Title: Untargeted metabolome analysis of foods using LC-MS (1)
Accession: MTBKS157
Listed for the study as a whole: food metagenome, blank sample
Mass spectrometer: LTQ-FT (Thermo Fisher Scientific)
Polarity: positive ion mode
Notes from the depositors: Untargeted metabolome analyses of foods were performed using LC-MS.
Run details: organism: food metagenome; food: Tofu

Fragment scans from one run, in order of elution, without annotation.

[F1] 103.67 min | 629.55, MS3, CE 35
(242.138,78)
(259.435,52)
(275.241,37)
(276.904,105)
(277.676,73)
(278.524,101)
(293.289,191)
(296.285,194)
(315.501,67)
(329.599,104)
(349.447,81)
(458.613,90)
(515.345,79)
(545.703,107)
(611.626,1000)

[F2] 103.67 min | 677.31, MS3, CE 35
(383.316,328)
(505.416,1000)

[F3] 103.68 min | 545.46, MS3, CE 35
(158.986,34)
(178.938,54)
(185.169,31)
(189.244,42)
(213.099,47)
(231.292,50)
(241.195,88)
(259.187,95)
(277.295,1000)
(279.283,38)
(295.277,173)
(305.271,39)
(351.576,59)
(405.578,33)
(421.473,43)
(447.517,61)
(471.590,45)
(489.495,38)
(527.338,84)

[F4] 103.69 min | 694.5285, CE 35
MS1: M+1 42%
(351.342,49)
(505.458,57)
(545.393,1000)
(609.597,44)
(627.417,500)
(644.491,102)
(645.439,153)
(663.449,78)
(677.341,31)

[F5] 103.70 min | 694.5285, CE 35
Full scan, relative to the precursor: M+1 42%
(351.244,58)
(505.432,70)
(527.409,34)
(545.430,1000)
(546.434,132)
(609.478,42)
(627.491,464)
(628.593,97)
(645.388,200)
(646.561,44)
(663.410,81)

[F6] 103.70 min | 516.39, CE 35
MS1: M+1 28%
(327.277,637)
(341.255,1000)
(467.072,108)
(498.401,73)

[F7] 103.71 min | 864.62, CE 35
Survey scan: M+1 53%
(293.293,161)
(503.553,56)
(505.370,205)
(519.386,61)
(521.346,315)
(522.346,72)
(625.554,79)
(643.573,272)
(673.717,113)
(691.440,364)
(697.423,86)
(699.545,156)
(717.159,66)
(743.241,56)
(779.621,133)
(796.226,61)
(797.036,64)
(797.669,1000)
(814.389,112)
(815.464,747)
(846.513,122)
(847.497,121)

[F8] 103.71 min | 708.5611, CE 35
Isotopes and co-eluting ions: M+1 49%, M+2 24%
(383.254,137)
(505.362,333)
(545.485,724)
(627.434,364)
(644.561,74)
(645.503,68)
(659.233,46)
(663.590,61)
(677.346,1000)

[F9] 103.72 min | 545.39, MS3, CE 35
(178.986,37)
(241.104,34)
(269.190,37)
(277.273,1000)
(295.175,185)
(453.411,39)
(527.396,82)

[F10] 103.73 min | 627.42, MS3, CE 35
(176.914,52)
(179.175,52)
(199.159,55)
(221.254,52)
(241.089,79)
(259.250,124)
(275.270,116)
(277.210,1000)
(295.208,163)
(327.312,46)
(333.412,57)
(351.336,332)
(365.549,43)
(371.228,74)
(411.322,42)
(433.433,56)
(485.438,68)
(527.651,79)
(535.529,98)
(553.537,140)
(570.496,59)
(609.570,490)

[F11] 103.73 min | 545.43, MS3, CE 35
(171.153,78)
(179.152,49)
(198.999,45)
(231.222,36)
(241.384,57)
(251.308,50)
(259.386,66)
(277.303,1000)
(295.189,152)
(527.602,147)

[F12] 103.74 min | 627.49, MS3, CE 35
(187.052,35)
(239.088,35)
(241.266,44)
(249.303,39)
(259.267,39)
(261.285,66)
(277.313,1000)
(291.432,54)
(295.296,125)
(317.213,51)
(351.265,115)
(353.519,74)
(377.578,43)
(403.356,64)
(495.482,54)
(513.562,35)
(517.246,73)
(519.657,44)
(527.387,141)
(535.696,62)
(553.526,136)
(609.515,389)

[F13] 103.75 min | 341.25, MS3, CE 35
(107.372,186)
(108.887,40)
(111.390,96)
(113.082,78)
(122.697,736)
(126.897,97)
(140.934,775)
(145.184,77)
(158.695,195)
(197.196,140)
(201.117,1000)
(245.204,521)
(323.507,354)

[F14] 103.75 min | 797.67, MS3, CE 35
(239.183,442)
(443.920,623)
(505.566,525)
(521.196,710)
(569.662,432)
(575.605,525)
(634.851,429)
(675.646,806)
(699.606,1000)
(779.428,759)

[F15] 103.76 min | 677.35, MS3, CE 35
(277.081,66)
(383.401,226)
(505.339,1000)
(621.337,50)
(658.984,31)

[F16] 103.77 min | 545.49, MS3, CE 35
(161.095,79)
(184.992,34)
(207.226,74)
(212.975,112)
(241.084,250)
(277.027,1000)
(277.632,114)
(295.271,445)
(301.424,71)
(351.130,59)
(357.428,53)
(453.194,41)
(527.226,74)

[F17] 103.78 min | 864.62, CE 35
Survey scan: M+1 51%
(293.364,97)
(501.603,52)
(505.358,256)
(506.340,49)
(519.654,83)
(521.398,374)
(545.382,96)
(642.618,97)
(643.608,386)
(673.561,87)
(691.542,525)
(699.521,78)
(715.517,70)
(743.138,43)
(779.740,128)
(796.544,184)
(797.625,1000)
(814.852,195)
(815.540,764)
(829.392,79)
(846.526,60)
(847.477,125)

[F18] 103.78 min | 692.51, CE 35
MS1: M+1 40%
(351.325,34)
(545.410,70)
(625.594,66)
(643.476,1000)
(661.463,103)

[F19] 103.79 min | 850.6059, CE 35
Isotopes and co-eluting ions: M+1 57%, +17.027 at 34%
(293.303,180)
(490.792,121)
(491.502,130)
(507.460,153)
(521.445,182)
(527.649,120)
(561.436,234)
(625.514,182)
(683.635,133)
(691.589,159)
(698.490,132)
(715.488,246)
(765.388,168)
(779.726,146)
(783.614,461)
(789.666,130)
(797.664,1000)
(800.912,228)
(801.745,273)
(814.932,227)
(815.647,208)
(832.498,344)

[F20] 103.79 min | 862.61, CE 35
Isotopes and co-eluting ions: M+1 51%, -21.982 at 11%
(291.157,120)
(423.364,154)
(501.455,133)
(503.468,356)
(505.533,290)
(519.443,938)
(521.321,898)
(559.234,214)
(561.443,278)
(623.686,241)
(641.523,743)
(675.551,161)
(713.568,326)
(715.503,377)
(777.723,752)
(795.065,281)
(795.695,969)
(812.728,153)
(813.513,1000)
(831.348,220)
(843.952,153)
(844.816,198)

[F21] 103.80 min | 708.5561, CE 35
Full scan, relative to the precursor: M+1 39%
(351.272,46)
(383.409,86)
(505.403,390)
(545.470,851)
(609.532,51)
(627.484,315)
(644.488,87)
(645.555,110)
(659.208,50)
(663.404,64)
(677.247,1000)

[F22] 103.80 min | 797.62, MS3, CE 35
(248.914,194)
(275.389,678)
(293.301,325)
(374.565,236)
(383.472,376)
(399.483,237)
(401.443,474)
(429.557,173)
(435.203,189)
(453.171,339)
(485.240,240)
(503.508,487)
(521.290,160)
(533.291,195)
(547.372,188)
(611.622,279)
(625.347,594)
(641.413,230)
(643.461,1000)
(657.913,446)
(761.584,173)
(779.466,180)

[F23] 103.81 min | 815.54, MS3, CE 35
(227.190,178)
(273.383,296)
(274.190,204)
(275.352,86)
(357.607,108)
(412.919,349)
(505.347,112)
(521.040,243)
(522.612,86)
(527.750,124)
(627.561,424)
(628.481,209)
(643.061,108)
(645.720,675)
(673.801,122)
(685.531,367)
(691.402,175)
(699.698,453)
(743.582,358)
(779.914,106)
(797.924,1000)
(801.292,318)

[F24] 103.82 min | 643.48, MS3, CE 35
(221.195,48)
(241.422,61)
(246.977,68)
(271.507,65)
(275.293,352)
(277.261,350)
(289.187,104)
(291.281,60)
(293.308,1000)
(295.183,86)
(349.520,146)
(351.264,68)
(367.465,204)
(375.523,65)
(527.648,52)
(529.266,76)
(543.623,73)
(545.598,142)
(569.484,93)
(607.388,71)
(615.771,52)
(625.553,803)

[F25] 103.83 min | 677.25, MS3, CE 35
(277.103,53)
(383.299,206)
(487.570,50)
(505.395,1000)
(621.369,34)
(659.221,84)

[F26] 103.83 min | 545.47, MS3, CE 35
(161.204,47)
(175.147,31)
(184.993,47)
(207.300,40)
(241.190,46)
(259.266,63)
(277.262,1000)
(295.028,128)
(351.277,35)
(421.333,41)
(435.625,53)

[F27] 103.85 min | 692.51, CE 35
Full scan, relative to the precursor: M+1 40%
(543.399,37)
(545.494,55)
(625.549,52)
(643.463,1000)
(661.451,62)

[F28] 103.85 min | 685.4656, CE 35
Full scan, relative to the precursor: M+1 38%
(319.232,62)
(333.221,59)
(335.401,540)
(373.246,622)
(374.266,95)
(389.238,140)
(390.236,65)
(391.216,755)
(477.381,59)
(491.364,60)
(545.512,241)
(559.432,73)
(561.569,59)
(571.447,364)
(572.475,76)
(585.515,1000)
(586.460,158)
(601.582,74)
(617.609,92)
(635.299,71)
(667.536,88)
(668.446,93)

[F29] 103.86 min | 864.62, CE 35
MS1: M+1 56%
(371.207,69)
(491.280,58)
(503.342,78)
(505.489,351)
(521.100,267)
(522.033,117)
(560.414,53)
(619.568,57)
(643.502,602)
(673.641,291)
(689.543,67)
(691.555,781)
(697.783,88)
(715.492,73)
(725.341,81)
(743.050,181)
(779.980,69)
(797.686,1000)
(815.325,792)
(829.754,72)
(846.794,223)
(847.685,79)

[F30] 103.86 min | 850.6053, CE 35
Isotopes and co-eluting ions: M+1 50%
(333.171,70)
(489.481,113)
(491.119,95)
(507.453,259)
(521.392,212)
(625.654,106)
(643.497,335)
(674.541,65)
(677.616,68)
(691.498,284)
(701.322,67)
(703.681,86)
(715.276,107)
(779.643,170)
(782.596,134)
(783.621,393)
(797.550,1000)
(801.103,180)
(801.758,86)
(814.832,304)
(815.505,246)
(832.446,96)

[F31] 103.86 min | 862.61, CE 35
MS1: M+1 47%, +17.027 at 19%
(291.336,164)
(293.331,186)
(423.255,95)
(501.338,94)
(503.377,208)
(504.928,98)
(505.568,239)
(519.510,387)
(521.382,208)
(545.453,78)
(559.349,232)
(561.700,90)
(623.614,166)
(641.580,311)
(689.439,91)
(697.571,160)
(713.786,254)
(715.461,116)
(777.460,79)
(795.599,1000)
(812.475,84)
(813.544,425)

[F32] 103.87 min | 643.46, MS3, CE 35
(199.102,42)
(231.388,43)
(269.272,79)
(275.299,298)
(277.294,255)
(285.251,97)
(291.447,72)
(293.281,1000)
(331.439,76)
(349.219,305)
(351.166,122)
(367.208,66)
(389.461,43)
(399.451,47)
(453.511,61)
(465.736,55)
(505.574,56)
(519.706,49)
(527.375,66)
(529.425,44)
(545.404,102)
(625.479,455)

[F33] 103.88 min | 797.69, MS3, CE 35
(275.166,232)
(277.554,393)
(321.407,230)
(349.735,168)
(352.389,425)
(467.544,330)
(503.260,197)
(506.609,269)
(509.401,343)
(521.508,445)
(533.524,239)
(567.725,265)
(607.743,231)
(611.387,191)
(625.565,1000)
(643.566,713)
(673.563,218)
(685.672,292)
(723.663,229)
(727.859,140)
(761.654,286)
(779.684,883)

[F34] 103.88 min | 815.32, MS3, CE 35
(295.187,477)
(428.583,115)
(436.721,70)
(444.986,275)
(453.566,414)
(504.798,338)
(521.496,284)
(627.599,347)
(641.657,274)
(643.834,173)
(648.791,515)
(656.573,457)
(660.658,129)
(699.658,85)
(778.700,70)
(779.333,92)
(797.574,1000)

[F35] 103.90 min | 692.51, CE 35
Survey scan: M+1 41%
(367.323,34)
(543.404,42)
(545.528,73)
(625.351,53)
(642.996,135)
(643.620,1000)
(661.356,74)

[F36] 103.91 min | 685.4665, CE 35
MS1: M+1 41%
(317.325,956)
(333.341,135)
(335.344,453)
(373.267,803)
(374.323,159)
(389.191,260)
(390.137,64)
(391.287,949)
(521.364,68)
(545.497,69)
(559.580,59)
(571.526,451)
(572.654,58)
(585.433,1000)
(586.355,90)
(599.349,78)
(601.517,78)
(635.525,55)
(641.558,138)
(657.717,60)
(667.399,190)
(668.564,86)

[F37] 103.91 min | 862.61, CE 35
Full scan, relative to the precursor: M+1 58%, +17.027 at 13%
(291.287,258)
(293.328,170)
(423.387,220)
(503.380,137)
(505.396,379)
(519.381,571)
(521.314,590)
(547.381,183)
(559.406,193)
(561.507,290)
(623.417,197)
(641.480,585)
(695.596,171)
(697.572,204)
(701.562,150)
(713.676,392)
(715.510,284)
(777.540,229)
(794.773,152)
(795.594,1000)
(813.558,803)
(830.982,111)

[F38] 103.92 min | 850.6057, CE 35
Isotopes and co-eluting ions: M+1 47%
(293.263,427)
(491.410,360)
(503.275,180)
(507.249,552)
(543.396,199)
(561.633,346)
(628.700,255)
(643.522,625)
(677.633,387)
(685.786,166)
(691.436,535)
(701.562,488)
(715.691,260)
(765.556,598)
(779.537,237)
(783.447,562)
(797.735,1000)
(800.779,219)
(801.707,641)
(815.471,810)
(832.583,443)
(833.477,376)

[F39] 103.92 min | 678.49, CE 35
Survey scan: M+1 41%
(239.238,97)
(367.360,326)
(383.410,140)
(384.468,164)
(423.470,131)
(474.545,109)
(492.275,92)
(505.312,382)
(506.341,461)
(525.488,90)
(553.482,89)
(592.959,122)
(609.626,128)
(611.535,310)
(621.325,91)
(625.529,217)
(629.560,353)
(643.552,1000)
(646.859,118)
(647.906,168)
(660.556,465)
(661.497,708)

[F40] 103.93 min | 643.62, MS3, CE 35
(226.971,49)
(249.564,38)
(275.309,223)
(277.300,257)
(293.316,1000)
(295.094,75)
(301.207,58)
(331.286,59)
(349.378,237)
(351.346,88)
(367.396,170)
(529.501,134)
(545.608,77)
(551.404,56)
(597.571,50)
(625.582,383)

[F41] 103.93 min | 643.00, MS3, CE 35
(223.039,68)
(237.202,52)
(253.511,49)
(273.429,63)
(275.408,185)
(277.149,119)
(293.443,1000)
(301.529,50)
(331.388,44)
(333.217,43)
(341.822,49)
(349.159,134)
(367.316,79)
(435.496,63)
(461.797,47)
(497.314,47)
(505.364,116)
(527.551,48)
(529.497,114)
(545.670,61)
(607.609,105)
(625.676,321)

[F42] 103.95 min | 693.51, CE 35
(351.363,31)
(543.461,40)
(545.467,43)
(625.520,54)
(626.471,35)
(643.507,1000)
(644.616,612)
(661.384,68)
(662.365,51)

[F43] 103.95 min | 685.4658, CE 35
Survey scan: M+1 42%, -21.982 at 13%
(317.269,849)
(318.326,100)
(333.284,186)
(335.408,523)
(373.294,696)
(374.337,288)
(389.267,153)
(391.418,769)
(405.290,94)
(545.675,127)
(571.560,625)
(585.568,1000)
(586.506,268)
(587.581,146)
(603.591,144)
(635.437,229)
(636.430,136)
(641.483,110)
(649.455,154)
(657.606,101)
(666.774,111)
(667.556,290)

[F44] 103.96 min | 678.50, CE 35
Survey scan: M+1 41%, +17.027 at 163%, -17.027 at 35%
(349.402,84)
(363.304,61)
(367.251,287)
(423.472,95)
(450.261,49)
(506.563,136)
(545.514,111)
(549.449,55)
(558.795,65)
(589.350,179)
(593.563,115)
(601.589,46)
(611.326,198)
(622.269,124)
(625.368,162)
(629.255,152)
(643.377,766)
(647.186,108)
(647.819,125)
(659.484,80)
(660.365,216)
(661.239,1000)

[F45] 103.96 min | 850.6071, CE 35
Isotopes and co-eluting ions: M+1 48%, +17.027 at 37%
(293.334,184)
(491.482,252)
(505.404,176)
(507.224,177)
(541.330,169)
(543.536,340)
(545.559,213)
(561.537,218)
(643.747,153)
(667.666,292)
(681.397,1000)
(685.477,305)
(702.614,196)
(703.618,770)
(784.703,167)
(785.588,425)
(792.662,215)
(799.728,147)
(802.355,192)
(803.697,335)
(816.374,139)
(817.478,137)

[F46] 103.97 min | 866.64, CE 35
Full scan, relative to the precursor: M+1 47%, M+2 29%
(267.263,356)
(383.424,523)
(405.480,292)
(423.119,265)
(423.859,302)
(505.542,733)
(519.321,234)
(531.835,439)
(539.497,330)
(601.543,241)
(674.848,266)
(693.947,245)
(699.596,1000)
(703.834,329)
(729.769,272)
(743.058,241)
(744.397,399)
(760.463,333)
(799.122,812)
(799.816,226)
(847.660,396)
(849.634,478)

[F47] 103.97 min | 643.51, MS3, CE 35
(221.341,52)
(275.266,373)
(276.190,33)
(277.192,181)
(291.446,51)
(293.298,1000)
(294.315,57)
(295.269,45)
(349.418,98)
(365.336,54)
(367.406,69)
(417.267,38)
(453.627,45)
(527.514,109)
(529.499,96)
(543.435,40)
(545.570,56)
(551.549,88)
(569.545,63)
(587.530,34)
(625.607,307)
(626.748,41)

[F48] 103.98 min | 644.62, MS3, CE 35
(197.102,81)
(275.400,194)
(276.353,188)
(277.203,421)
(278.271,87)
(279.227,79)
(293.296,693)
(294.228,1000)
(295.633,192)
(313.326,139)
(349.271,225)
(350.524,147)
(352.428,83)
(367.496,115)
(368.431,151)
(397.591,78)
(477.677,97)
(504.245,132)
(520.727,80)
(530.441,95)
(552.764,100)
(626.565,625)

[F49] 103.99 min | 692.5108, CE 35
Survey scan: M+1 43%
(543.394,36)
(545.405,45)
(625.371,41)
(643.526,1000)
(644.531,556)
(661.315,66)

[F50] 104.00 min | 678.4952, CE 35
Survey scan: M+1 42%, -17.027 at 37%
(367.335,347)
(423.289,311)
(425.204,91)
(436.890,93)
(458.185,109)
(497.342,158)
(505.466,154)
(506.418,161)
(526.546,68)
(535.672,87)
(543.455,112)
(549.747,156)
(575.635,74)
(597.702,78)
(611.555,75)
(618.303,70)
(629.170,433)
(635.850,76)
(643.420,1000)
(659.545,94)
(660.546,646)
(661.247,695)

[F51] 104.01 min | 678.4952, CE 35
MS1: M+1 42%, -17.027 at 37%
(276.985,138)
(365.159,90)
(367.333,1000)
(405.442,76)
(423.257,667)
(424.522,263)
(426.312,109)
(456.390,74)
(493.448,122)
(505.078,140)
(508.523,83)
(527.434,253)
(535.701,88)
(543.042,79)
(593.645,103)
(617.309,216)
(625.595,82)
(631.564,375)
(635.610,164)
(645.682,168)
(662.438,224)
(663.254,117)

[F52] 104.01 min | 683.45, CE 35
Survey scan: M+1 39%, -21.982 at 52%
(317.193,738)
(318.189,103)
(333.232,418)
(341.286,55)
(347.235,89)
(373.411,1000)
(389.358,491)
(404.262,51)
(483.234,51)
(521.465,90)
(547.416,49)
(548.523,49)
(555.687,48)
(597.558,50)
(615.552,61)
(633.400,154)
(646.871,52)
(651.305,49)
(655.556,260)
(664.533,196)
(665.495,255)
(666.561,62)

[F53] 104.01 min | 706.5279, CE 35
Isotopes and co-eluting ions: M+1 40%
(367.282,47)
(543.427,31)
(545.471,32)
(625.599,51)
(643.482,1000)

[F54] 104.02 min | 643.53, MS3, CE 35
(199.067,36)
(221.241,40)
(227.112,63)
(257.270,40)
(275.238,245)
(276.311,72)
(277.330,261)
(291.179,39)
(293.333,1000)
(294.409,73)
(295.323,54)
(331.324,36)
(349.379,103)
(351.558,65)
(417.399,45)
(453.432,40)
(471.353,38)
(519.505,47)
(527.322,37)
(529.475,101)
(533.664,40)
(625.582,320)

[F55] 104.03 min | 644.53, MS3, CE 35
(190.267,67)
(247.468,62)
(275.321,94)
(276.397,175)
(277.334,104)
(278.171,122)
(291.335,71)
(293.248,1000)
(294.264,586)
(295.122,53)
(314.869,130)
(348.764,92)
(349.369,115)
(350.200,112)
(364.293,54)
(367.584,76)
(368.504,108)
(384.251,65)
(420.970,59)
(476.551,53)
(504.531,115)
(626.436,519)

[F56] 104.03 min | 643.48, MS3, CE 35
(199.370,88)
(258.506,45)
(259.339,43)
(275.292,170)
(277.214,252)
(291.376,54)
(293.281,1000)
(295.436,60)
(305.321,108)
(331.210,45)
(349.409,196)
(365.288,34)
(367.295,66)
(451.700,102)
(473.442,63)
(491.732,35)
(519.529,78)
(587.420,30)
(615.199,52)
(625.464,177)

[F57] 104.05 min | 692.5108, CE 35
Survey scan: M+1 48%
(367.240,34)
(543.424,40)
(544.417,34)
(545.551,39)
(625.399,45)
(643.511,710)
(644.524,1000)
(661.407,41)

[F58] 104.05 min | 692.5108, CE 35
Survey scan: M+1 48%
(543.783,44)
(545.380,925)
(546.378,31)
(609.528,89)
(626.646,69)
(627.505,401)
(644.477,1000)
(645.618,842)
(662.495,31)
(663.462,269)

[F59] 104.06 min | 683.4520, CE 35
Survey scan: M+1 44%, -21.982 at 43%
(317.277,437)
(318.287,57)
(333.237,525)
(347.233,65)
(373.298,1000)
(374.240,41)
(389.367,480)
(479.320,36)
(507.370,41)
(521.342,72)
(583.444,81)
(597.481,49)
(615.325,69)
(619.350,58)
(633.620,121)
(636.965,52)
(647.308,84)
(655.067,34)
(655.695,289)
(656.535,104)
(664.349,95)
(665.531,180)

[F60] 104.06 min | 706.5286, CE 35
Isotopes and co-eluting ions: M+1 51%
(543.513,34)
(643.534,1000)
(661.296,36)
